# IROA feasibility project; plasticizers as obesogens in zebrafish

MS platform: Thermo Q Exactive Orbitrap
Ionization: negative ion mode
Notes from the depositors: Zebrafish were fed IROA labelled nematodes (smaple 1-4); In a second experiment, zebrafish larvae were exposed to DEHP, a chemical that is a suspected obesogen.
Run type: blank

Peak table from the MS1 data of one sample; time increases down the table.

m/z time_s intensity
146.036 416 1.8e4
265.057 416 1.6e4
238.990 416 9.3e3
89.010 416 4.8e4
298.916 416 1.0e4
216.062 416 9.2e3
144.041 417 1.2e4
198.917 417 9.5e3
299.063 417 8.7e3
200.068 417 1.7e4
212.031 417 9.4e3
207.052 417 1.2e4
95.025 418 6.0e4
156.041 418 3.6e4
101.035 418 2.0e4
130.051 418 1.5e4
224.031 418 1.1e4
91.094 418 9.8e3
129.019 418 9.5e3
92.974 418 9.3e3
90.980 418 1.3e4
255.073 418 9.6e3
110.044 419 1.1e4
217.998 419 8.7e3
212.067 419 1.9e4
136.015 419 1.2e4
123.031 419 9.4e3
187.942 420 8.6e3
194.056 420 3.3e4
165.041 420 1.6e4
79.029 420 1.1e4
230.899 420 9.5e3
183.052 420 8.7e3
88.966 421 4.1e4
89.075 421 4.2e4
91.093 421 1.2e4
113.110 421 1.1e4
251.079 421 9.0e3
92.007 421 7.5e4
88.899 421 3.7e4
124.028 421 3.4e4
112.860 421 1.1e4
90.912 421 1.0e4
536.897 421 1.0e4
294.886 421 9.1e3
530.880 422 9.0e3
109.986 422 1.3e4
166.062 422 3.9e4
72.008 422 1.5e4
224.068 422 1.0e4
145.062 422 1.4e4
219.052 422 9.4e3
94.029 422 8.8e3
176.057 422 8.7e3
111.056 422 8.7e3
112.989 423 4.8e4
176.046 423 2.2e4
198.997 423 1.2e4
112.955 423 1.1e4
200.985 423 1.2e4
189.052 423 1.3e4
89.024 424 3.4e4
172.868 424 9.0e3
181.073 424 1.2e4
199.007 425 2.8e4
85.012 426 1.4e4
113.017 426 1.2e4
92.007 426 7.5e4
112.040 427 1.8e4
94.994 427 1.1e4
147.031 427 1.1e4
88.966 427 3.5e4
157.062 427 2.0e4
137.047 427 1.9e4
180.078 427 1.2e4
93.009 427 9.4e3
129.056 427 1.5e4
149.035 427 1.4e4
174.041 427 9.8e3
173.046 427 9.7e3
123.039 427 9.1e3
140.035 427 1.2e4
127.051 428 7.7e4
97.040 428 6.8e4
191.057 428 2.3e4
90.009 428 1.4e4
169.062 428 1.3e4
132.020 428 9.9e3
135.020 428 2.9e4
209.068 428 1.8e4
170.057 428 3.7e4
158.046 428 1.1e4
167.033 428 1.0e4
96.032 429 1.2e4
95.025 429 6.7e4
150.031 429 3.8e4
162.031 429 1.8e4
197.068 429 1.2e4
200.985 429 1.2e4
207.089 429 9.0e3
